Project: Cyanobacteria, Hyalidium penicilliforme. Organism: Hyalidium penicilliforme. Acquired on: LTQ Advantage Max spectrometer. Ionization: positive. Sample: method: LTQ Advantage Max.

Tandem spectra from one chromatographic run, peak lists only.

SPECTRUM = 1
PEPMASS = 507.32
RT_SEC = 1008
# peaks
    (176.915 151)
    (194.992 999)
    (269.093 76)
    (313.252 189)
    (353.314 65)
    (415.240 402)
    (433.305 48)
    (489.250 781)

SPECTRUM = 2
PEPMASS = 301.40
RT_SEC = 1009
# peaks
    (117.041 58)
    (131.144 76)
    (135.137 88)
    (149.034 53)
    (159.158 115)
    (171.185 53)
    (174.989 58)
    (185.061 54)
    (187.210 161)
    (191.189 69)
    (196.997 47)
    (199.173 133)
    (201.165 85)
    (209.210 62)
    (213.194 106)
    (219.177 101)
    (221.195 60)
    (223.273 92)
    (227.115 116)
    (237.214 358)
    (240.256 101)
    (241.189 235)
    (244.994 44)
    (255.183 266)
    (259.155 45)
    (265.190 466)
    (273.327 53)
    (283.228 999)

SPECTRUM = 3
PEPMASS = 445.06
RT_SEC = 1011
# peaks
    (249.235 43)
    (284.927 67)
    (308.998 108)
    (347.237 41)
    (349.042 475)
    (365.050 97)
    (366.430 100)
    (367.182 332)
    (380.284 43)
    (409.302 42)
    (415.889 47)
    (427.049 999)

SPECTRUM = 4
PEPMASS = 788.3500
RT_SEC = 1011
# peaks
    (289.844 51)
    (416.492 166)
    (461.090 85)
    (493.434 70)
    (499.355 86)
    (505.252 66)
    (559.252 191)
    (561.433 92)
    (583.519 100)
    (595.706 137)
    (652.240 370)
    (660.777 60)
    (672.440 68)
    (674.079 86)
    (681.091 115)
    (697.678 92)
    (717.880 148)
    (724.507 116)
    (730.427 166)
    (744.266 127)
    (746.506 208)
    (751.623 114)
    (752.506 615)
    (755.515 264)
    (756.427 231)
    (757.544 159)
    (769.331 149)
    (770.584 999)

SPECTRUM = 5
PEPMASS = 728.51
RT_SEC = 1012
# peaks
    (268.211 171)
    (333.066 132)
    (342.186 126)
    (407.320 118)
    (491.221 145)
    (498.418 229)
    (526.461 256)
    (560.128 220)
    (578.258 460)
    (582.066 154)
    (583.544 192)
    (599.092 125)
    (600.104 786)
    (601.108 435)
    (640.649 120)
    (648.062 258)
    (649.948 240)
    (667.523 173)
    (668.271 491)
    (669.156 230)
    (683.426 468)
    (684.409 212)
    (691.186 375)
    (692.433 365)
    (696.399 224)
    (709.354 752)
    (710.446 999)
    (711.355 978)

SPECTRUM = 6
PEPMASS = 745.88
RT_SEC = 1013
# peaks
    (223.085 158)
    (304.054 70)
    (304.956 230)
    (323.087 132)
    (361.160 87)
    (364.017 149)
    (364.825 241)
    (389.143 103)
    (406.807 104)
    (423.815 96)
    (424.845 97)
    (469.988 90)
    (470.976 216)
    (486.866 155)
    (487.997 317)
    (488.967 803)
    (529.767 147)
    (530.926 317)
    (547.989 167)
    (548.834 287)
    (606.864 96)
    (607.818 147)
    (608.708 341)
    (649.054 72)
    (667.119 234)
    (667.909 407)
    (668.691 999)
    (727.281 163)

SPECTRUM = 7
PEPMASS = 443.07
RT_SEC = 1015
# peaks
    (285.237 60)
    (307.018 150)
    (347.151 513)
    (365.090 345)
    (373.239 65)
    (381.337 41)
    (383.384 74)
    (385.166 67)
    (396.490 40)
    (397.437 58)
    (399.365 61)
    (406.968 192)
    (412.464 54)
    (424.142 98)
    (425.070 999)

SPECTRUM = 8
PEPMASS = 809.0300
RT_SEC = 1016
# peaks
    (599.193 48)
    (667.033 140)
    (727.007 999)
    (728.059 284)
    (729.040 68)

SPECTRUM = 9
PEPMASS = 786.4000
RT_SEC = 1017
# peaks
    (225.915 43)
    (374.026 151)
    (375.391 104)
    (381.240 72)
    (430.868 46)
    (435.753 103)
    (498.272 67)
    (558.426 80)
    (559.280 875)
    (560.355 300)
    (585.651 77)
    (662.852 105)
    (670.540 98)
    (712.155 102)
    (722.600 68)
    (727.391 54)
    (741.564 62)
    (742.342 69)
    (745.742 49)
    (749.408 94)
    (750.080 173)
    (753.462 999)
    (754.308 330)
    (760.586 117)
    (768.320 107)
    (769.361 202)
    (770.270 194)
    (771.247 100)

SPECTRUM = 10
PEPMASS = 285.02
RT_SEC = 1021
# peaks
    (88.021 741)
    (94.997 156)
    (102.007 482)
    (108.963 452)
    (111.071 106)
    (121.061 195)
    (123.119 83)
    (135.087 108)
    (159.097 115)
    (161.044 139)
    (173.032 206)
    (176.988 508)
    (184.978 175)
    (187.232 92)
    (190.933 91)
    (199.224 115)
    (203.142 87)
    (211.085 311)
    (214.062 129)
    (229.125 234)
    (235.224 185)
    (240.280 452)
    (245.913 98)
    (249.228 115)
    (267.123 876)
    (270.333 460)
    (270.939 999)
    (283.123 147)

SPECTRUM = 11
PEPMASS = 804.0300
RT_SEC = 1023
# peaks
    (234.855 248)
    (359.037 463)
    (362.967 208)
    (440.192 118)
    (445.071 265)
    (464.548 69)
    (477.232 248)
    (487.046 999)
    (546.416 540)
    (547.147 248)
    (549.282 82)
    (588.218 98)
    (603.781 183)
    (606.621 377)
    (634.370 179)
    (666.306 153)
    (683.048 144)
    (687.556 133)
    (727.225 239)
    (729.589 129)
    (739.356 171)
    (742.753 79)
    (743.896 161)
    (747.297 483)
    (765.429 245)
    (771.486 334)
    (777.302 132)
    (785.880 114)

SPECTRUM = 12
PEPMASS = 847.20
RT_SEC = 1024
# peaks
    (283.039 120)
    (390.419 388)
    (448.304 115)
    (563.755 241)
    (614.314 313)
    (638.890 302)
    (652.393 99)
    (686.046 248)
    (697.322 507)
    (705.235 499)
    (707.567 210)
    (710.047 198)
    (710.708 520)
    (729.499 63)
    (730.727 309)
    (746.939 256)
    (757.324 376)
    (776.728 188)
    (784.120 101)
    (796.839 649)
    (800.867 130)
    (803.645 202)
    (809.512 223)
    (810.738 202)
    (811.487 54)
    (813.397 999)
    (828.551 672)
    (829.924 520)

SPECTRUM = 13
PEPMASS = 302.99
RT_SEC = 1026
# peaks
    (127.084 128)
    (130.943 51)
    (132.978 46)
    (145.053 117)
    (159.057 97)
    (161.125 191)
    (173.151 182)
    (175.181 133)
    (176.839 51)
    (180.949 54)
    (187.167 213)
    (189.087 85)
    (199.143 80)
    (201.188 118)
    (203.185 125)
    (211.238 125)
    (213.261 129)
    (215.252 49)
    (221.209 79)
    (224.184 56)
    (227.092 97)
    (239.294 65)
    (241.154 65)
    (243.249 122)
    (247.113 104)
    (267.165 277)
    (271.337 66)
    (285.143 999)

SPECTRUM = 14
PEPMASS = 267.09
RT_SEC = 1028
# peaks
    (177.115 70)
    (179.162 52)
    (197.204 43)
    (217.269 185)
    (235.087 999)
    (249.173 119)

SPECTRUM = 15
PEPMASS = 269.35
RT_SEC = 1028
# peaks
    (88.025 102)
    (107.058 81)
    (122.862 69)
    (145.130 120)
    (147.191 48)
    (153.096 122)
    (153.904 83)
    (155.037 76)
    (166.984 125)
    (169.025 63)
    (171.134 168)
    (177.173 53)
    (181.203 109)
    (183.030 94)
    (195.233 47)
    (198.919 346)
    (208.830 211)
    (211.244 56)
    (215.235 74)
    (223.124 97)
    (225.201 171)
    (227.109 340)
    (237.290 299)
    (240.986 396)
    (251.196 999)

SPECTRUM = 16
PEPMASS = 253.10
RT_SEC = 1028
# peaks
    (94.868 129)
    (137.089 96)
    (168.952 111)
    (175.036 81)
    (181.121 79)
    (186.915 75)
    (195.156 118)
    (217.194 387)
    (225.090 815)
    (235.227 999)

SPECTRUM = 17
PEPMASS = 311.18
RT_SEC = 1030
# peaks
    (106.976 166)
    (128.147 191)
    (135.064 658)
    (145.003 79)
    (161.053 397)
    (175.197 98)
    (177.115 295)
    (197.050 154)
    (212.860 83)
    (221.185 107)
    (232.908 700)
    (237.296 217)
    (239.183 78)
    (241.226 137)
    (242.281 100)
    (247.045 231)
    (250.888 321)
    (255.211 105)
    (257.261 146)
    (265.132 107)
    (266.264 128)
    (273.039 151)
    (278.116 158)
    (282.848 168)
    (291.963 95)
    (293.219 999)
    (294.369 302)
    (297.146 190)

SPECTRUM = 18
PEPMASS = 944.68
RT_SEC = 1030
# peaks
    (807.339 351)
    (807.983 999)
    (808.912 269)

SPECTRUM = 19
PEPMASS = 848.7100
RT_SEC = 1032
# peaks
    (294.136 201)
    (314.133 85)
    (319.342 161)
    (478.500 72)
    (529.191 464)
    (531.705 214)
    (534.069 283)
    (550.989 133)
    (570.179 78)
    (578.950 200)
    (586.406 106)
    (596.054 102)
    (604.573 135)
    (609.251 178)
    (623.368 173)
    (629.368 275)
    (631.211 355)
    (634.336 328)
    (666.504 184)
    (681.638 247)
    (713.102 93)
    (721.186 228)
    (756.830 270)
    (789.449 764)
    (812.383 538)
    (813.035 179)
    (817.746 218)
    (830.351 999)

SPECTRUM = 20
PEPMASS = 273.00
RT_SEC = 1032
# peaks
    (100.040 845)
    (101.107 181)
    (107.030 72)
    (117.070 58)
    (120.926 142)
    (128.961 56)
    (130.879 246)
    (146.182 88)
    (147.074 57)
    (149.167 405)
    (155.183 171)
    (157.112 372)
    (163.153 182)
    (169.030 144)
    (180.902 100)
    (185.090 120)
    (189.214 205)
    (197.177 190)
    (203.117 415)
    (211.204 49)
    (212.986 167)
    (215.177 232)
    (225.248 56)
    (227.235 271)
    (228.983 139)
    (245.103 187)
    (255.275 999)
    (258.199 127)

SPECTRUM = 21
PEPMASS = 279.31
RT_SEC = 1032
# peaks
    (81.056 102)
    (94.996 354)
    (109.100 225)
    (121.106 90)
    (123.045 421)
    (135.047 86)
    (136.913 226)
    (146.947 111)
    (148.934 158)
    (151.155 176)
    (161.078 154)
    (162.961 132)
    (165.034 180)
    (167.099 126)
    (173.062 185)
    (177.026 223)
    (179.086 164)
    (181.015 262)
    (187.126 121)
    (191.174 109)
    (195.092 253)
    (204.956 620)
    (209.048 361)
    (219.024 104)
    (223.183 418)
    (237.184 125)
    (243.265 715)
    (261.241 999)

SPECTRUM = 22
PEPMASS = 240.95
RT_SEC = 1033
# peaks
    (123.082 85)
    (139.064 197)
    (141.040 99)
    (145.067 72)
    (147.193 40)
    (149.069 121)
    (159.118 168)
    (162.978 92)
    (164.930 71)
    (167.198 46)
    (184.989 249)
    (191.023 391)
    (199.103 400)
    (205.027 258)
    (211.039 263)
    (223.169 999)
    (226.210 220)
    (226.985 164)

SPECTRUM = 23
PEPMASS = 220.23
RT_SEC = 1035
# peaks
    (91.926 120)
    (142.016 349)
    (193.104 71)
    (203.092 139)
    (205.087 999)
    (206.129 83)
    (218.045 95)

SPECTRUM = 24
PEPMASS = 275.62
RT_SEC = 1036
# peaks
    (95.107 84)
    (105.017 246)
    (119.077 320)
    (130.971 185)
    (132.994 385)
    (143.030 104)
    (145.107 311)
    (147.047 468)
    (157.028 172)
    (159.141 718)
    (161.175 540)
    (165.032 106)
    (169.117 120)
    (171.057 150)
    (173.170 592)
    (175.174 166)
    (181.223 74)
    (183.137 290)
    (187.085 151)
    (197.207 112)
    (201.095 179)
    (215.199 134)
    (229.232 282)
    (233.096 99)
    (239.219 555)
    (240.059 75)
    (257.176 999)
    (258.176 138)

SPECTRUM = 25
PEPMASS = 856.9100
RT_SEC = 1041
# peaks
    (600.105 45)
    (668.077 138)
    (728.033 999)
    (729.002 187)

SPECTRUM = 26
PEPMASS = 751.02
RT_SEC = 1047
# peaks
    (549.061 41)
    (609.038 189)
    (610.029 45)
    (669.047 999)
    (670.054 280)
    (671.058 50)

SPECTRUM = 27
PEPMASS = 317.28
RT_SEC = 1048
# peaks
    (105.128 49)
    (121.033 115)
    (144.817 87)
    (159.086 72)
    (173.124 71)
    (175.131 63)
    (175.882 80)
    (177.185 108)
    (198.980 69)
    (207.163 96)
    (209.260 91)
    (215.060 50)
    (227.122 61)
    (235.196 78)
    (236.875 155)
    (239.273 100)
    (251.221 111)
    (261.252 96)
    (281.240 141)
    (287.221 124)
    (288.783 45)
    (299.246 999)

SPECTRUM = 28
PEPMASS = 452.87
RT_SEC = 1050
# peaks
    (163.125 42)
    (194.975 41)
    (208.977 47)
    (219.049 45)
    (227.100 55)
    (306.309 41)
    (331.395 61)
    (332.071 230)
    (340.129 48)
    (345.198 41)
    (348.334 169)
    (353.300 44)
    (354.309 47)
    (359.393 72)
    (366.309 939)
    (381.392 45)
    (394.167 55)
    (395.098 61)
    (420.375 153)
    (423.343 45)
    (434.372 96)
    (435.365 999)
    (443.488 245)

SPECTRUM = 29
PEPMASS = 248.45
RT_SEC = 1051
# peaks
    (80.973 52)
    (95.023 148)
    (96.126 42)
    (106.112 48)
    (109.052 61)
    (132.010 999)
    (133.131 202)
    (147.174 73)
    (149.171 139)
    (162.977 71)
    (173.043 76)
    (174.211 124)
    (175.047 101)
    (177.218 126)
    (179.033 42)
    (189.209 123)
    (193.063 101)
    (203.049 339)
    (205.185 59)
    (207.039 124)
    (212.109 68)
    (213.208 54)
    (216.927 45)
    (221.148 335)
    (231.157 182)
    (233.137 155)
    (234.206 271)

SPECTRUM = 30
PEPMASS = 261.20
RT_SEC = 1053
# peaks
    (80.949 52)
    (84.936 457)
    (104.994 56)
    (112.907 280)
    (121.070 45)
    (135.004 83)
    (137.095 72)
    (147.040 777)
    (149.056 118)
    (155.125 49)
    (159.173 47)
    (159.909 98)
    (169.090 69)
    (173.072 68)
    (175.217 40)
    (179.134 155)
    (201.162 203)
    (203.144 59)
    (205.158 99)
    (225.160 576)
    (233.191 45)
    (242.129 69)
    (243.166 999)

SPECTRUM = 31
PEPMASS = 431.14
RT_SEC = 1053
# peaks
    (158.949 999)
    (294.931 189)
    (395.138 44)
    (413.316 182)

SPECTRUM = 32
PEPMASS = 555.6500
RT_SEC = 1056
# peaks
    (405.041 72)
    (419.886 45)
    (523.343 55)
    (528.072 145)
    (531.279 54)
    (536.704 259)
    (537.375 999)
    (545.820 130)

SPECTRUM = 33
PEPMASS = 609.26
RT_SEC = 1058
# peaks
    (437.109 138)
    (465.062 299)
    (483.101 999)
    (563.178 42)

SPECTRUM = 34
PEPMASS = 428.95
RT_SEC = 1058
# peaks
    (143.065 90)
    (157.026 86)
    (177.146 85)
    (188.102 142)
    (203.251 103)
    (226.203 95)
    (245.149 68)
    (293.172 999)
    (300.139 87)
    (301.193 68)
    (309.236 143)
    (310.175 71)
    (315.370 90)
    (316.369 67)
    (317.338 173)
    (329.300 200)
    (331.130 165)
    (348.358 70)
    (358.841 104)
    (368.067 425)
    (369.195 116)
    (394.342 233)
    (396.385 88)
    (397.344 128)
    (399.834 205)
    (403.256 71)
    (410.343 74)
    (411.363 613)

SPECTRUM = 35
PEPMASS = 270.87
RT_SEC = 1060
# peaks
    (101.914 106)
    (126.101 74)
    (136.984 224)
    (144.845 127)
    (157.936 99)
    (159.112 240)
    (161.054 247)
    (166.826 149)
    (168.961 232)
    (171.169 67)
    (182.944 154)
    (185.104 238)
    (187.089 180)
    (188.084 141)
    (192.835 415)
    (197.210 506)
    (200.086 114)
    (200.948 165)
    (203.235 231)
    (205.249 139)
    (208.896 110)
    (221.183 147)
    (225.101 579)
    (240.237 153)
    (242.269 63)
    (243.068 112)
    (253.020 999)
    (254.045 102)

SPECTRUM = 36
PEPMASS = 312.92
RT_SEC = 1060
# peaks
    (91.006 184)
    (99.972 45)
    (121.157 42)
    (149.010 319)
    (153.134 41)
    (177.023 56)
    (199.140 50)
    (204.795 999)
    (245.102 55)
    (253.049 49)
    (256.952 46)
    (268.121 64)
    (280.259 62)
    (281.141 58)
    (283.047 65)
    (294.239 414)
    (295.242 108)

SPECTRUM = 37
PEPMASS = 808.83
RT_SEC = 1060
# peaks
    (666.991 151)
    (727.016 999)
    (728.066 350)
    (729.085 83)
    (750.505 43)

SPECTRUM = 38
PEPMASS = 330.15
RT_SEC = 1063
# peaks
    (230.118 999)
    (248.085 78)
    (312.197 529)
    (313.137 205)

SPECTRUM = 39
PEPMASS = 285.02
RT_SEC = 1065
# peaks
    (87.913 270)
    (101.956 162)
    (120.904 95)
    (133.064 53)
    (161.106 62)
    (163.081 52)
    (173.200 72)
    (177.050 200)
    (197.183 74)
    (211.152 81)
    (215.226 52)
    (217.095 55)
    (225.182 100)
    (228.943 115)
    (235.280 186)
    (240.226 212)
    (241.223 82)
    (243.148 99)
    (253.019 250)
    (257.197 255)
    (267.154 999)
    (269.978 189)
    (270.822 860)

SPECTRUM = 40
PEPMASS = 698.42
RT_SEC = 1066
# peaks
    (648.407 360)
    (662.380 48)
    (666.382 455)
    (680.336 999)

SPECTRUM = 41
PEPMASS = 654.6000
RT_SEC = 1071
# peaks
    (256.269 112)
    (278.983 60)
    (349.892 57)
    (383.343 281)
    (398.255 80)
    (415.237 316)
    (482.314 60)
    (487.406 304)
    (489.184 143)
    (503.331 70)
    (518.061 57)
    (519.099 101)
    (563.407 63)
    (577.508 45)
    (581.358 51)
    (591.022 79)
    (596.262 70)
    (610.553 114)
    (617.804 116)
    (623.277 999)
    (626.125 83)
    (636.477 77)
    (637.335 60)
    (638.058 82)

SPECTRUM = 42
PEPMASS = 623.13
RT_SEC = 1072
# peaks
    (357.185 44)
    (451.172 177)
    (479.048 259)
    (497.117 999)
    (577.235 52)
    (605.237 48)

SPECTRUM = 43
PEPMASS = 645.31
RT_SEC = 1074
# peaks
    (502.217 270)
    (503.330 64)
    (546.110 999)
    (547.132 235)
    (599.203 59)

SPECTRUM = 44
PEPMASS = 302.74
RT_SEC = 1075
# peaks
    (109.076 139)
    (135.169 120)
    (147.155 296)
    (157.130 125)
    (160.965 85)
    (163.086 80)
    (170.893 77)
    (174.920 346)
    (177.160 199)
    (181.935 87)
    (183.039 180)
    (187.164 162)
    (199.174 86)
    (203.229 180)
    (205.237 100)
    (211.268 243)
    (212.834 87)
    (215.012 82)
    (219.188 167)
    (226.142 74)
    (229.123 112)
    (233.187 155)
    (241.224 136)
    (257.072 171)
    (266.749 225)
    (270.878 79)
    (284.074 217)
    (285.149 999)

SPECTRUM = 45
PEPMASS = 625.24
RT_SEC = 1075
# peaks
    (451.047 42)
    (452.153 76)
    (453.134 159)
    (478.959 60)
    (479.982 136)
    (481.052 287)
    (497.245 170)
    (498.139 505)
    (499.112 999)
    (578.173 44)
    (579.269 73)
    (606.135 42)

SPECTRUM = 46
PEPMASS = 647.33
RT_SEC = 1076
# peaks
    (502.248 47)
    (503.230 159)
    (504.198 267)
    (505.321 59)
    (546.136 139)
    (547.160 644)
    (548.146 999)
    (549.148 201)
    (600.251 45)
    (601.223 47)

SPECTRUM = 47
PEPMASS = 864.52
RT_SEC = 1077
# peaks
    (666.555 46)
    (721.432 79)
    (778.748 172)
    (779.523 999)
    (780.458 474)
    (806.300 66)
    (836.436 45)

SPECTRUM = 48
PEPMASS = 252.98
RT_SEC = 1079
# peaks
    (110.873 42)
    (118.914 62)
    (137.038 176)
    (151.098 68)
    (195.042 246)
    (206.761 94)
    (209.135 67)
    (225.174 942)
    (229.847 67)
    (235.166 999)

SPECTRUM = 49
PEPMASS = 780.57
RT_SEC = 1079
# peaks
    (442.220 232)
    (447.207 366)
    (454.912 124)
    (478.162 112)
    (521.155 216)
    (536.492 186)
    (566.237 166)
    (578.004 141)
    (583.060 397)
    (600.116 219)
    (619.300 405)
    (638.461 151)
    (644.000 264)
    (645.103 999)
    (665.220 130)
    (667.703 289)
    (668.925 309)
    (695.136 137)
    (702.422 147)
    (720.671 147)
    (721.700 186)
    (737.409 258)
    (738.427 171)
    (744.320 215)
    (745.415 190)
    (749.801 260)
    (762.317 376)
    (763.878 304)

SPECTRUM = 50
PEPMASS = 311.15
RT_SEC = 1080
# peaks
    (121.008 59)
    (143.134 123)
    (187.094 55)
    (211.981 999)
    (240.169 40)
    (241.145 65)
    (242.966 69)
    (247.989 50)
    (265.062 108)
    (275.282 209)
    (279.172 166)
    (293.263 163)
    (300.743 75)

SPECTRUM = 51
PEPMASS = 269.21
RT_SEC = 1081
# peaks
    (123.074 50)
    (135.025 87)
    (145.027 200)
    (155.117 128)
    (158.938 315)
    (177.226 134)
    (185.130 107)
    (197.925 70)
    (213.163 999)
    (216.912 50)
    (225.194 575)
    (235.085 116)
    (236.275 209)
    (237.248 364)
    (251.221 824)
    (252.995 58)
    (254.309 106)
